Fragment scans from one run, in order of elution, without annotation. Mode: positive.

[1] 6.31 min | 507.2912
[
316.0796 100%
297.2464 97%
221.0817 91%
261.1513 90%
173.0714 88%
215.0967 88%
243.1229 88%
434.2454 86%
462.2843 86%
493.6994 86%
205.0676 83%
433.2260 81%
211.1176 79%
303.1688 79%
155.0655 78%
236.1758 78%
277.1966 78%
119.0884 76%
165.0493 76%
317.2905 76%
335.1961 76%
436.2253 76%
]

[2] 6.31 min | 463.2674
[
337.1660 100%
195.1723 96%
371.2061 91%
195.1111 80%
380.3176 80%
315.2418 77%
201.0812 76%
413.2810 76%
253.0674 74%
145.0714 73%
202.0954 73%
197.0558 72%
235.1678 72%
330.2098 72%
433.2881 72%
336.0477 69%
350.2564 69%
171.0748 68%
357.1803 68%
184.1178 66%
393.1665 66%
409.2944 66%
]

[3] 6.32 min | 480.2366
[
478.2549 100%
408.2137 16%
219.0867 9%
462.2591 9%
463.2675 5%
356.1779 5%
273.1308 4%
409.2196 4%
382.1919 4%
396.2145 3%
366.2032 2%
300.1069 2%
383.1998 2%
380.2221 2%
106.0231 2%
340.1921 2%
397.2155 2%
220.0916 2%
353.1988 2%
401.2392 2%
286.1308 2%
200.1032 1%
]

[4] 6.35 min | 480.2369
[
408.2114 100%
478.2552 92%
462.2597 82%
219.0855 72%
463.2653 37%
106.0238 37%
366.2020 33%
230.0837 28%
335.1903 26%
211.0686 25%
193.0673 24%
340.1848 18%
290.1339 18%
357.1857 18%
146.0553 17%
353.1911 17%
141.0565 17%
409.2134 16%
287.1433 15%
434.2340 14%
380.2199 14%
378.1880 14%
]

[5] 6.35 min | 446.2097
[
410.2675 100%
131.0899 90%
143.0848 77%
161.1340 76%
161.0992 74%
241.1979 74%
169.0998 73%
164.0719 70%
426.2572 69%
132.0599 68%
146.0793 68%
242.2156 68%
228.1030 67%
368.2157 65%
144.0687 63%
147.1152 63%
305.1947 63%
94.0799 62%
160.1128 62%
230.1116 62%
411.2536 62%
148.0506 60%
]

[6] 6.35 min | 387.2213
[
385.2346 100%
213.1166 26%
384.2054 18%
151.0041 17%
167.0749 16%
331.2187 16%
149.0594 16%
257.8816 16%
111.0475 15%
111.0894 14%
313.1640 14%
325.3177 14%
214.0442 14%
137.0959 13%
191.1788 13%
98.0047 13%
195.0302 13%
311.9013 13%
295.1058 13%
121.0240 12%
155.0453 12%
177.1122 12%
]

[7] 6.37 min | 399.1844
[
263.1226 100%
381.2044 76%
145.0990 72%
289.1375 68%
149.0201 67%
357.1041 66%
231.1726 65%
335.1876 62%
360.1076 58%
248.1099 53%
139.0389 50%
111.0476 49%
143.0819 49%
223.1567 49%
256.2072 49%
165.0139 48%
383.1862 48%
198.1408 47%
211.0683 46%
260.1778 46%
119.0167 45%
233.1400 45%
]

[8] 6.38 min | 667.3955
[
331.2249 100%
371.2121 31%
337.2343 25%
335.1867 23%
332.2252 21%
353.1985 21%
359.2167 13%
357.1082 12%
333.2059 12%
354.2037 12%
247.0886 11%
361.2328 11%
495.3229 11%
507.2911 11%
440.1817 10%
367.1975 9%
426.1979 8%
211.0641 8%
257.0469 8%
325.0454 8%
177.1243 7%
195.0689 7%
]

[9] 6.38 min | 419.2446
[
248.1131 100%
393.1900 89%
338.2351 85%
402.2126 83%
398.6890 67%
149.0256 65%
360.1040 62%
163.9447 58%
378.1554 56%
208.0987 55%
275.2158 54%
183.1178 53%
217.0092 52%
311.3011 52%
417.1804 52%
166.0968 51%
187.0776 49%
295.2258 49%
337.1440 49%
161.0963 48%
188.1213 48%
275.1828 48%
]

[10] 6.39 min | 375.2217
[
159.1151 100%
211.0654 84%
201.1610 83%
200.9767 74%
149.0571 72%
217.0766 66%
201.1259 65%
133.1001 60%
197.0976 60%
92.0550 59%
91.0537 58%
155.0909 58%
202.1179 57%
111.1168 56%
112.9955 56%
117.0647 56%
120.0782 56%
204.1767 56%
127.1518 55%
245.0855 55%
149.0936 53%
225.1620 53%
]

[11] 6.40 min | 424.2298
[
392.2351 100%
197.0714 45%
393.2361 26%
394.2332 25%
196.0875 20%
161.0947 16%
199.0695 14%
133.1001 14%
214.0984 14%
216.0966 12%
198.0763 10%
227.1744 7%
395.2350 5%
160.1080 5%
131.0845 5%
215.1050 4%
119.0851 4%
169.0794 4%
134.1040 4%
422.2224 3%
181.0657 3%
105.0704 3%
]

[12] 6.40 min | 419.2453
[
357.1109 100%
359.0993 92%
378.1609 86%
231.1303 82%
212.1277 80%
392.2228 77%
293.1920 71%
376.1676 71%
107.0853 70%
416.2769 68%
249.0542 67%
375.1822 67%
131.0856 66%
207.0913 66%
339.2333 66%
290.1373 65%
378.1981 65%
399.1898 63%
330.1181 62%
151.1120 59%
149.0180 58%
353.2079 58%
]

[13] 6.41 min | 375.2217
[
331.2240 100%
373.2654 79%
373.1975 71%
121.1024 69%
259.1648 68%
227.1775 62%
191.9061 57%
127.0380 54%
257.1601 54%
95.0882 53%
105.0706 53%
189.1318 53%
252.1831 53%
167.0963 52%
193.0129 52%
129.0660 51%
177.0939 51%
133.1057 50%
157.1006 50%
103.0576 49%
135.0760 49%
186.1346 49%
]

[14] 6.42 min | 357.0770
[
229.0783 100%
151.0371 58%
277.1755 57%
341.1995 51%
135.0431 45%
306.2482 35%
317.2089 35%
230.0728 33%
133.0887 30%
319.2204 30%
207.1011 29%
221.1320 28%
351.0797 26%
247.1394 25%
261.1898 24%
211.0580 24%
323.2560 24%
165.0165 23%
249.2112 23%
268.2694 23%
223.1683 22%
155.1447 22%
]

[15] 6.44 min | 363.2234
[
193.0816 100%
361.2337 39%
233.1140 34%
324.2296 19%
211.0686 15%
194.0861 14%
229.0718 11%
117.0713 9%
325.2336 9%
355.7143 8%
200.1346 8%
295.1989 8%
360.2240 8%
209.0961 8%
236.1393 8%
281.1295 8%
302.2206 8%
123.1192 7%
128.0038 7%
279.1315 7%
283.0878 7%
289.1488 7%
]

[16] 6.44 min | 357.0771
[
229.0806 100%
277.1757 94%
341.2089 82%
224.1699 59%
230.0788 53%
335.1837 45%
353.2008 43%
317.1714 38%
155.1062 34%
143.1093 33%
151.0388 31%
217.0802 30%
305.0927 30%
337.2212 29%
149.1011 28%
278.0389 28%
133.0223 27%
223.1624 27%
135.0886 27%
342.2148 27%
157.0141 26%
201.1181 25%
]

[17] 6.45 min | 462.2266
[
421.0690 100%
129.0685 77%
167.1088 63%
195.1169 61%
250.1075 61%
254.1142 59%
281.1295 59%
228.1728 57%
407.2325 56%
381.2497 55%
430.2829 54%
131.0812 53%
297.1301 53%
260.1365 52%
207.1157 51%
127.1498 49%
139.0696 49%
412.9740 49%
147.1132 48%
105.0650 47%
120.0370 47%
159.1128 47%
]

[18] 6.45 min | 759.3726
[
632.3279 100%
427.2126 69%
419.1700 67%
359.0995 65%
331.2222 63%
363.2494 59%
633.3354 59%
422.2277 51%
452.2738 48%
421.2226 48%
441.2947 44%
357.1116 40%
716.4473 39%
195.0863 35%
581.3013 34%
376.2432 33%
237.0789 33%
380.0852 33%
425.0944 33%
454.2029 33%
420.8919 31%
529.2831 31%
]

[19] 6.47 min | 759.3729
[
632.3268 100%
453.2640 31%
633.3314 26%
363.2497 25%
444.1816 25%
420.2214 25%
421.2297 25%
341.2150 24%
422.2248 23%
456.1887 23%
428.2008 19%
423.1704 18%
756.3262 18%
287.1087 17%
717.4092 17%
195.1194 17%
240.1057 17%
360.2220 17%
441.7278 17%
426.2310 16%
441.3108 16%
216.0636 16%
]

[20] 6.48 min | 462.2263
[
234.1224 100%
167.0418 98%
205.1046 96%
459.3373 91%
148.9868 90%
269.1598 85%
294.1350 82%
324.6869 82%
421.0711 82%
99.0813 79%
195.1305 79%
430.3072 79%
200.1512 76%
207.1126 76%
281.1058 76%
130.1601 75%
203.0837 75%
237.1675 75%
319.1858 73%
129.0671 72%
133.0703 72%
145.1001 72%
]

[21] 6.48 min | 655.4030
[
319.2245 100%
337.2335 68%
338.2370 47%
320.2238 40%
207.0999 37%
341.2049 33%
331.2203 14%
208.1048 12%
342.2093 11%
317.1179 11%
345.2425 10%
339.2365 9%
343.2222 8%
371.2053 8%
155.1085 8%
653.4133 7%
323.2225 7%
323.2519 7%
332.2325 7%
324.2174 6%
359.2026 6%
341.6635 6%
]

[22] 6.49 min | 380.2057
[
219.1732 100%
201.1597 18%
133.1032 14%
121.0991 12%
235.1295 12%
377.2606 11%
267.1038 10%
236.9038 10%
340.0653 10%
183.1026 9%
219.0361 9%
222.1833 9%
229.0779 9%
307.2213 9%
338.2480 9%
162.0776 9%
204.1436 9%
135.1181 9%
149.1348 9%
219.1304 9%
310.9640 9%
149.0938 8%
]

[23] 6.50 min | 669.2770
[
331.2227 100%
332.2256 30%
337.2338 25%
207.0948 7%
359.2190 7%
333.2294 6%
359.1364 5%
363.2479 5%
596.2925 5%
208.0986 4%
595.2830 4%
338.2357 4%
335.1879 3%
597.2996 3%
375.2492 3%
364.1558 3%
223.1671 3%
514.2259 3%
371.2360 3%
464.2151 3%
364.2849 3%
302.1508 3%
]

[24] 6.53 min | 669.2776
[
331.2246 100%
363.2531 34%
380.2398 34%
597.2909 32%
332.2255 28%
333.2363 27%
595.2924 27%
596.2825 27%
420.1936 25%
375.0896 24%
424.1385 24%
361.2354 23%
358.2211 21%
456.1105 21%
133.1024 21%
318.1273 20%
623.8182 20%
363.1530 19%
485.1688 18%
296.9479 18%
360.2933 18%
360.2046 17%
]

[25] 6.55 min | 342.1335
[
260.8974 100%
169.0226 95%
171.0800 90%
199.9965 90%
289.1893 90%
91.0594 89%
281.0293 87%
159.1227 86%
171.0410 83%
223.1545 81%
232.1691 78%
307.2112 78%
302.2135 76%
218.0570 73%
119.0971 71%
99.9806 70%
171.1243 70%
227.1759 70%
265.1017 70%
298.1610 70%
311.1926 70%
229.1896 68%
]

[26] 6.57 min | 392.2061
[
197.0726 100%
161.0953 64%
199.0710 61%
214.0977 43%
252.1188 33%
133.0994 32%
143.0894 31%
198.0835 30%
163.1052 27%
241.1273 26%
217.0943 25%
200.0708 24%
215.1017 24%
196.0891 24%
162.1006 21%
375.7066 21%
153.0504 20%
95.0844 19%
184.9097 19%
212.0843 18%
144.0905 17%
98.0916 17%
]

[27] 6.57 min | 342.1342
[
301.2120 100%
306.1783 67%
281.2560 57%
307.1867 57%
255.2175 55%
177.1125 50%
300.1555 50%
303.2277 49%
340.2419 49%
173.1323 47%
125.0584 44%
283.0742 44%
131.0834 43%
187.0478 43%
198.1017 43%
259.1393 43%
119.0862 42%
256.0514 42%
322.2109 41%
323.0686 41%
340.1646 41%
274.6980 40%
]

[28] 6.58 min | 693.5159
[
424.2595 100%
392.2354 50%
426.2607 36%
214.0972 33%
425.2654 30%
197.0723 26%
199.0689 22%
196.0900 22%
270.3159 16%
394.2299 12%
216.0952 10%
446.2416 10%
161.0930 9%
395.2310 9%
427.2614 8%
424.1592 7%
145.1097 7%
485.7610 6%
217.0969 6%
425.3361 6%
252.1567 5%
269.0848 5%
]

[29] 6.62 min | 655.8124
[
443.2336 100%
444.2338 78%
443.7346 41%
444.7342 35%
445.2339 30%
498.1861 16%
462.2060 12%
161.0957 12%
446.2289 10%
445.7325 9%
425.2406 8%
500.1801 7%
162.0995 5%
499.1889 4%
405.2095 4%
426.2435 4%
502.1749 3%
442.2218 3%
133.0682 3%
410.2211 3%
438.7768 3%
501.1871 3%
]

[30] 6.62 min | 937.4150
[
446.2428 100%
448.2399 27%
447.2437 21%
514.2296 7%
508.2101 6%
449.2438 6%
510.2097 5%
511.2168 2%
462.2063 2%
516.2260 2%
464.2035 2%
512.2171 2%
509.2107 2%
482.2116 1%
450.2490 1%
410.2654 1%
481.2233 1%
483.2078 1%
465.2083 1%
446.3102 1%
198.0935 1%
331.1617 1%
]

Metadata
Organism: Cyanobacteria
Acquired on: maXis
Preparation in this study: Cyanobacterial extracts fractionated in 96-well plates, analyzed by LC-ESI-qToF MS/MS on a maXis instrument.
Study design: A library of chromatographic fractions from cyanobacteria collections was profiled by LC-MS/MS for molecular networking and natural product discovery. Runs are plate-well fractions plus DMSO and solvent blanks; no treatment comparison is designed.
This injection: method: LC-ESI-qToF MS/MS, maXis
Study: Cyanobacteria
